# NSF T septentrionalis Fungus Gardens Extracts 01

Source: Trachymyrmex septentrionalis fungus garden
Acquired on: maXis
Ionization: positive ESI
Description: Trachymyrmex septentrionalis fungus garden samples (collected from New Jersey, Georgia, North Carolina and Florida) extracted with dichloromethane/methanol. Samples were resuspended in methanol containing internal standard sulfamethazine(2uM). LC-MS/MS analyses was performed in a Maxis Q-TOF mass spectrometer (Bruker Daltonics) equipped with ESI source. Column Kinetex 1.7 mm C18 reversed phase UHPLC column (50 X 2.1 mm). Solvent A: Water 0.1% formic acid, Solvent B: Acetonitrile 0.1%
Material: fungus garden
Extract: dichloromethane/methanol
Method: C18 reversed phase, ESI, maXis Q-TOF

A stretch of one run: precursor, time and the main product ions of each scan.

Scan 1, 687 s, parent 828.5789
> 20 %: 225.0432,239.0939,285.0074,299.0612,355.0686,359.0286,415.0403,429.0866,705.5062 | 5–20 %: 221.0840,281.0513,300.0625,341.0099,341.0274,344.9735,356.0736,373.0819,374.0764,416.0366,460.2968,503.1139,579.3506,706.5075 | ≤ 5 %: 223.0317,227.0240,237.1115,240.0925,266.9963,286.0081,408.0074,417.0235,418.9986,713.5086,763.5455,788.5730,826.6221

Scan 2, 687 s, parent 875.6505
> 20 %: 873.6414,875.6586 | 5–20 %: 261.1343,309.2737,549.3203,727.4752,730.3867,873.7420 | ≤ 5 %: 170.0249,173.0714,213.1144,213.1388,272.2370,295.0819,297.0907,305.0480,342.1629,350.1716,373.2407,459.3448,491.3936,505.3318,523.3318,551.3394,575.4315,579.3661,587.5195,597.4307,601.4225,624.4850,649.4714,663.4640,761.4946,763.5186,872.3667,873.8475

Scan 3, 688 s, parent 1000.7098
> 20 %: 1000.7100 | 5–20 %: 209.0062,303.0181,319.1134,331.1212,337.1291,356.1387,368.1001,373.2335,388.1770,429.0817,430.0866,434.1855,438.1850,439.1683,449.2502,451.3159,520.2733,563.3368,582.3417,641.4993,668.9508,670.9912,683.0084,691.3874,727.4669,942.7367,945.1246,983.7114,998.6954 | ≤ 5 %: 355.0696,422.1343,451.1928,672.9294,684.0073,867.7556

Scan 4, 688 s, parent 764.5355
> 20 %: 579.3582,705.4969,706.5068,727.4878 | 5–20 %: 184.0702,284.2632,327.0835,453.2224,579.4288,580.3630,584.3940,641.9348,645.5491,707.5181,720.4690 | ≤ 5 %: 239.1019,256.1611,272.0862,345.1874,415.3245,590.4684,601.5447,603.5214,621.4846,621.5499,622.4846,624.5004,646.5320,664.4645,705.9478,706.2700,707.2142,708.5052,719.4664,737.4985,762.5303

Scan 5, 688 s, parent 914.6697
> 20 %: 912.6525,914.6669 | 5–20 %: 178.1223,208.1129,239.0897,244.1628,289.1037,301.0628,311.1120,327.1046,330.2227,331.9874,333.2144,344.1418,351.1737,357.0721,358.0628,367.1830,392.1767,395.2579,408.1573,429.0744,433.0789,448.2124,466.2320,560.3405,572.4684,599.4988,608.4394,612.0108,615.4912,727.4919,853.7635,879.9940,911.6967,912.7351

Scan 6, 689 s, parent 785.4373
> 20 %: 184.0724,727.4825,728.4822 | 5–20 %: 185.0755,355.2064,466.2487,520.3547,522.3538,615.4890,645.5415,659.6108,727.5630,729.4758,782.5270,783.8757 | ≤ 5 %: 186.0799,225.0183,289.1530,375.1382,389.2443,415.6607,417.3304,462.3318,495.2655,502.2870,525.3429,526.4130,551.3494,575.5200,607.3849,669.4656,681.4933,706.5255,745.5222,781.6516,782.6481

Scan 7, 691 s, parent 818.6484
> 20 %: 706.5109,818.6426 | 5–20 %: 249.0791,281.1620,295.0831,337.1732,353.2250,357.3054,371.1659,446.2507,504.4004,550.4265,560.5340,575.5078,579.3534,606.5539,615.4924,617.0230,646.5544,654.3633,662.5315,663.5351,670.5201,705.4963,707.5071,761.5607,802.6191,814.5685,815.4158,815.5201,815.6133,816.4355,816.5804,816.6389,817.1049 | ≤ 5 %: 730.5704

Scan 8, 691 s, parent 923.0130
> 20 %: 217.1030,372.1030,919.6433,920.6520,920.7662,923.0146 | 5–20 %: 212.9171,218.1084,219.1249,222.1362,278.1142,293.1109,301.0764,315.1993,347.3063,420.2128,423.2176,447.1246,491.3022,546.2892,562.4913,568.0109,591.4747,727.4907,748.5176,760.4802,765.1772,799.6041,801.6245,836.5428,840.6343,867.6467,868.6731,904.1138,919.7375,920.2282

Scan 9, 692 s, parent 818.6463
> 20 %: 818.6462 | 5–20 %: 232.0693,314.0892,322.2237,448.3361,519.2562,525.3928,538.2030,540.4788,549.3807,550.4207,578.5173,581.3483,662.5400,663.5273,688.1486,705.4952,706.5250,706.6539,707.5323,707.6300,814.5585,815.0748,815.4113 | ≤ 5 %: 439.2165,464.2657,563.5541,594.4043,637.4305,660.4905,686.9574,702.6030,707.4788,800.3898,815.5545,816.6107

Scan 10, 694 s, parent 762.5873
> 20 %: 184.0744,579.3596,606.4703,650.4695,705.5005,706.5026,706.6271,762.5908 | 5–20 %: 185.0786,221.1120,266.1968,273.2095,308.1382,329.3193,434.2445,446.3044,447.2944,448.3391,539.3391,580.3666,604.4885,607.3979,607.4675,621.4846,623.4913,641.5124,641.5468,649.4565,651.4630,652.4512,694.5991,695.6249,707.6374,743.7979,759.5482,760.5041

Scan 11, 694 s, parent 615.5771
> 20 %: 615.5727 | 5–20 %: 177.0837,211.0578,380.2914,381.3372,446.4234,490.3313,557.4840,559.5159,559.5424,612.1340

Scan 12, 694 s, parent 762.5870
> 20 %: 184.0749,606.4727,650.4642,705.4952,706.5138,706.6295,762.5841 | 5–20 %: 259.2465,290.2117,336.2108,436.2752,448.3400,453.2434,464.2704,492.3260,493.3251,494.3408,538.3405,579.3541,580.3691,599.5104,604.4578,607.4819,629.6352,641.4945,642.5302,651.4709,652.4608,690.4324,703.5756,707.5125,707.6232,759.5751,759.8272 | ≤ 5 %: 251.1774,327.0731

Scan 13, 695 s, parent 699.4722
> 20 %: 641.5129,642.5133 | 5–20 %: 223.0679,232.0997,247.2066,299.0608,309.1177,311.3072,317.2032,323.1513,355.0625,371.2343,408.3053,413.2840,420.3893,429.0958,430.0888,432.1904,443.0376,470.3334,511.3005,518.3529,518.4428,533.4321,561.3188,561.4780,576.5200,577.5174,581.2780,598.4837,633.3431,639.4676,643.5287,645.3857,686.5306,696.4990

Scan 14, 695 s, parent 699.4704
> 20 %: 641.5091,642.5021,643.5214 | 5–20 %: 227.1217,276.2317,283.2700,299.0600,359.0193,399.3340,407.3542,414.3356,454.3826,512.3683,516.5371,518.3677,561.5003,567.3541,571.3258,576.4896,576.5265,595.0061,598.4852,618.9468,641.8954,642.5889,644.1724,654.6498,656.0873,660.4329,661.4599,663.4061,663.7079,664.2682,665.4415,697.5227,697.5739

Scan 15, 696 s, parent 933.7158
> 20 %: 933.7126 | 5–20 %: 227.1749,307.2610,372.1257,615.4927,616.5070,706.6400,727.4796,931.6460,931.7321 | ≤ 5 %: 198.1359,217.1087,251.0258,255.2314,283.2646,296.2363,319.2243,353.1224,368.2541,487.3694,562.8685,567.3962,613.4296,630.5464,637.4677,638.4673,638.5040,722.5496,758.5473,818.6055,863.6241,866.6516,872.6262,875.6529,877.7252,929.6645

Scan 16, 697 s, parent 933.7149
> 20 %: 933.7133 | 5–20 %: 615.4925,616.4824,637.4777,705.5515,706.6238,930.7137,931.6466,931.7050 | ≤ 5 %: 192.0809,284.2651,305.1024,319.2242,327.1338,334.1516,359.1747,456.2718,467.3150,585.2678,591.3585,600.4077,604.5613,629.5561,631.4820,638.4882,701.5472,705.7492,706.6596,731.6914,763.5118,776.5269,872.6733,877.7409,878.7114,879.5885,929.6569

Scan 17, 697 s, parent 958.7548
> 20 %: 307.2624,309.2780 | 5–20 %: 241.0489,277.9249,279.1740,308.2654,310.2831,672.4188,891.7407,909.7856,955.7838,958.7638 | ≤ 5 %: 216.9241,257.0837,261.1675,311.2776,331.2519,335.3030,344.1751,381.1248,439.3455,449.2068,517.3583,562.3195,588.3173,600.5231,707.6445,757.6235,896.7490,902.5405,903.7352,912.6951,924.9766,941.7315,955.7175,956.7481

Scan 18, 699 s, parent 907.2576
> 20 %: 299.0648,341.0174,355.0677,359.0287,429.0949,430.0960,503.1063,905.6257 | 5–20 %: 202.1363,203.1823,204.1464,221.0790,222.0930,227.0497,239.0966,267.1414,276.9774,281.0483,293.0970,295.1166,313.0869,330.1344,344.1515,349.1525,356.0830,366.1569,373.1129,408.1615,431.0966,535.9745,615.4965,681.5250,706.5023,727.4927,740.5737,743.5370

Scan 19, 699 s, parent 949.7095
> 20 %: 891.7513,945.7276,947.6812,949.7103 | 5–20 %: 195.0944,240.0977,246.1393,317.1518,333.2747,383.2343,390.1609,417.2422,573.4751,604.5246,608.3925,614.4824,615.4889,632.4977,632.5897,633.4034,671.9573,750.4226,761.5191,778.5909,781.5636,783.5536,859.6180,887.6932,893.7421,904.9941,922.3235,930.6435,945.6855,946.6578,946.7217,947.7670

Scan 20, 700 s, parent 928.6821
> 20 %: 926.6693,928.6817 | 5–20 %: 257.2287,307.2644,343.1903,344.0015,355.0691,375.0765,377.2220,388.1665,394.2260,430.0845,576.4416,615.5082,616.5009,631.4886,632.4891,681.6357,706.6188,799.4871,871.6281,873.6522,924.7969,926.7705 | ≤ 5 %: 311.0736,345.0113,362.1584,363.0314,389.2399,431.0354,431.1078,460.9417,496.2829,603.5373,924.7220,925.7589

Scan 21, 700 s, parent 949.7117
> 20 %: 187.1938,209.1559,291.2558,563.3672,613.4727,631.4811,632.4882,891.7283,922.6097,945.7332,946.6479,946.7319,947.6724,949.7119 | 5–20 %: 280.2212,334.1700,360.2215,450.2051,455.2442,473.3153,603.4236,630.4561,650.4467,653.4648,728.4764,771.4937,817.5303,825.6222,879.6406,889.6866,892.7267,893.7101,893.8725,895.7717,946.5486,947.1858

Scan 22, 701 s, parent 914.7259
> 20 %: 293.1728,307.2615,309.2799,310.2838,311.1107 | 5–20 %: 247.0949,294.1808,308.2638,309.0962,333.2174,353.3037,504.2596,912.6562 | ≤ 5 %: 219.0973,237.1860,264.0948,273.2564,283.1190,289.2514,291.1031,293.1042,311.1836,312.1189,315.1818,333.2746,355.0646,448.2005,463.3025,464.3361,563.3666,746.5395,807.5546,858.6169,859.6171,911.6667,911.7298

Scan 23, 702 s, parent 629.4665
> 20 %: 489.3170,627.4360,629.4626 | 5–20 %: 193.1219,246.9977,268.9913,291.0039,293.1096,297.2646,325.3052,326.2848,326.3108,356.0773,358.0785,360.0263,373.2688,390.3023,433.2574,433.2755,434.2581,476.2872,487.3357,498.3208,519.2513,545.3809,569.2991,587.7751,596.9277,627.4984,627.5555 | ≤ 5 %: 285.0058,303.2249,505.8074,571.0673

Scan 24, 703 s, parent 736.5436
> 20 %: 328.0982,593.3864,719.5151,720.5202 | 5–20 %: 242.1360,298.2859,327.0798,398.3592,409.1410,424.3596,453.2092,454.2200,479.5269,536.4819,548.4089,573.3817,579.3602,579.3865,594.3733,599.4970,600.4882,618.6122,624.4149,650.4501,663.3942,675.5129,693.4442,719.6184,720.8783,721.4901,721.5983,732.5621,732.7192,733.4940,733.5513,734.3597

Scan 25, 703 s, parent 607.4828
> 20 %: 215.0435,271.1086,272.1110,605.4384 | 5–20 %: 200.8586,271.1471,289.1215,317.0139,422.1567,441.4215,465.1995,536.3208,558.5106,604.4526,604.5576

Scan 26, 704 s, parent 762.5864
> 20 %: 650.4589,762.5894 | 5–20 %: 184.0690,495.3477,579.3564,606.4733,621.4859,651.4676,705.4880,706.5126 | ≤ 5 %: 243.0232,260.1337,287.9676,306.1360,449.3344,453.2093,462.2724,464.2567,492.3319,494.3490,532.3909,538.3345,558.3765,580.3680,604.4464,633.4511,641.5074,645.5425,646.5383,652.4589,706.6337,706.8007,719.5142,758.5487,759.5825,760.6236

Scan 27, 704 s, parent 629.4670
> 20 %: 489.3068,629.4585 | 5–20 %: 211.1470,216.0518,223.0779,302.0776,326.3148,334.2426,349.1530,350.1641,355.0634,356.0561,362.2652,389.2410,390.2582,433.2480,437.9036,459.1250,487.8138,490.3159,521.3435,527.4854,572.3829,573.4882,585.3787,603.3883,626.5793,627.4495,627.5384 | ≤ 5 %: 463.0279,483.0011,491.3075,502.4367,624.9448,627.6259

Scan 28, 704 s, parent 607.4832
> 20 %: 96.1160,215.0466,271.1059,272.1177,605.4290 | 5–20 %: 208.0255,215.1224,216.0472,217.0501,225.0462,266.9930,311.3571,313.1921,346.2613,360.2088,373.0754,383.2066,391.0525,469.2013,513.2173,605.5429

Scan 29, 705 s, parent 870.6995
> 20 %: 307.2618,309.2773,310.2847 | 5–20 %: 263.2431,308.2693,311.2769 | ≤ 5 %: 209.1480,236.1275,245.2228,251.1813,260.1042,264.1689,273.2775,279.2269,292.2735,295.0798,321.2703,327.1447,335.2912,351.3071,353.2975,479.2577,549.3339,549.8658,568.1364,600.5051,696.4451,720.2755,720.5909,727.5258,804.5384,810.6005,843.5754,844.1051,854.5811,867.7089

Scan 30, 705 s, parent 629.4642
> 20 %: 489.3100,629.4625 | 5–20 %: 223.1390,225.0477,261.1705,265.1933,293.0938,326.3040,349.1614,355.0739,356.0698,359.0328,362.2666,393.3715,433.2446,435.2531,448.2880,458.1338,489.3520,490.3114,491.3125,494.6054,503.3105,515.4344,548.4011,560.5181,599.0086,626.3997,626.4545,627.3153,627.4496 | ≤ 5 %: 325.3046,415.1632,429.2975,600.4455

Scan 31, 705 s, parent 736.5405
> 20 %: 593.3678,594.3787,719.5155 | 5–20 %: 205.0790,305.2010,309.2832,325.2121,328.0816,343.2274,349.1669,359.1402,377.3225,378.1875,431.4086,453.2083,454.2386,463.2348,467.2415,523.4797,554.0137,575.5190,579.3620,579.4047,599.4835,600.5071,604.4490,634.5273,648.1470,676.6142,693.4106,717.4903,719.6033,720.5350,721.5096,732.4525,734.4116

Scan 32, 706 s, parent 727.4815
> 20 %: 727.4814 | ≤ 5 %: 191.1041,207.0934,271.1032,274.2101,275.1956,281.1164,291.1653,295.1394,303.1595,327.0814,336.3574,347.1953,350.3075,366.2621,406.2406,423.3245,426.2893,454.2265,455.2293,507.4448,539.3315,552.3207,559.2231,583.4617,621.5099,641.3704,650.9653,655.4777,673.4305,683.4531,685.4523,707.5132,723.5577,724.5196,725.5115

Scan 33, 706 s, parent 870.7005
> 20 %: 307.2623,308.2668,309.2820,310.2815,311.2898 | 5–20 %: 180.1073,247.1013,253.0726,276.2302,285.1491,291.2680,295.0819,308.8782,323.2057,366.1225,367.1518,498.2653,587.8468,591.2660,599.0649,600.6777,612.4531,620.4639,626.5336,642.8947,670.4813,705.5125,741.4934,750.5668,750.6927,752.5602,752.6697,772.6674,810.6023,822.9001,870.6915

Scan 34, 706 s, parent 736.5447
> 20 %: 453.2146,593.3716,719.5110,720.5200 | 5–20 %: 189.1702,191.1809,247.2190,281.2564,291.1835,426.3466,433.2729,435.4034,449.9750,454.2161,509.3118,511.3711,554.0025,580.2629,593.6656,594.3007,594.3857,595.3870,667.5497,675.4573,689.4505,700.4063,709.2971,719.6375,721.3912,721.5264,721.5991,722.5471,733.5435,734.5790,734.6619,734.8697

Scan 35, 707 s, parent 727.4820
> 20 %: 727.4816 | ≤ 5 %: 191.1099,214.9372,215.0305,252.0585,253.0577,254.0739,271.1027,275.2750,281.0990,305.1693,309.2744,317.1869,322.2217,338.1080,353.1528,391.2518,402.2252,498.3635,547.2885,573.5119,581.3498,591.5019,615.5684,669.3038,671.5770,685.4202,687.1237,687.3213,693.4882,698.4514,703.0052,706.4966,707.4877,723.5001,724.4839

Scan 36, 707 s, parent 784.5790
> 20 %: 184.0721,784.5721 | 5–20 %: 185.0755,191.0708,194.0757,217.1655,283.2624,289.1484,349.1579,380.9584,447.2877,449.2677,467.3148,496.8140,501.3966,523.3809,564.5129,565.8782,576.4881,648.5728,672.4419,678.8942,679.4586,722.4749,727.4725,728.4759,741.5082,751.5425,781.5057,781.5837,782.5465,782.8854 | ≤ 5 %: 184.1165,293.0316,377.1912,583.8755

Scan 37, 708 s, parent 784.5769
> 20 %: 184.0738,597.4784,727.4968,741.5171,784.5662 | 5–20 %: 185.0830,186.1232,207.9911,330.2065,355.1634,369.8820,371.2296,379.4673,410.2703,466.3132,467.3152,480.3318,506.2835,598.4814,599.5125,607.3875,622.4236,629.4600,667.5267,669.0005,671.9559,679.4574,721.4636,722.5013,728.4847,728.9924,729.4820,739.4179,742.4997,780.6061,782.7407

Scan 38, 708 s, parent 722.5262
> 20 %: 289.2244,391.3059,453.2177,579.3613,580.3812,594.3847,705.5016,706.5035,719.4969 | 5–20 %: 215.0517,327.0761,375.3130,439.1960,441.2515,458.2298,473.4193,476.3608,527.2795,547.2889,557.4215,561.4947,565.3408,576.9253,581.3404,581.4089,583.4618,603.4107,603.4946,605.4932,623.5086,665.3523,707.5099,719.5790,719.7500,720.4353,720.5274

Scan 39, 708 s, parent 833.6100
> 20 %: 285.0985,831.6141,833.6118 | 5–20 %: 267.0880 | ≤ 5 %: 224.0973,239.0911,266.0786,286.1021,287.1103,299.0590,303.1116,303.2283,355.0711,358.1583,376.1766,386.1654,430.2087,453.2143,517.2527,579.3712,611.8940,617.4568,649.3162,653.5107,706.6299,714.6944,721.4940,722.5541,722.9481,723.4927,739.5793,750.6668,771.6014,772.5818,773.5868,774.5955

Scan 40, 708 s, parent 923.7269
> 20 %: 362.1621,380.1699,922.0110 | 5–20 %: 334.1588,344.1415,360.1467,363.1616,919.6387,920.6559 | ≤ 5 %: 272.1634,277.2114,291.1983,293.0997,294.1085,295.0771,311.1200,316.1741,352.1737,378.1595,381.1717,398.1731,493.2819,629.4807,719.1355,727.4883,750.6545,751.5152,806.5684,843.5996,859.6348,865.7327,866.6117,868.6473,921.6356,921.7365,923.7230
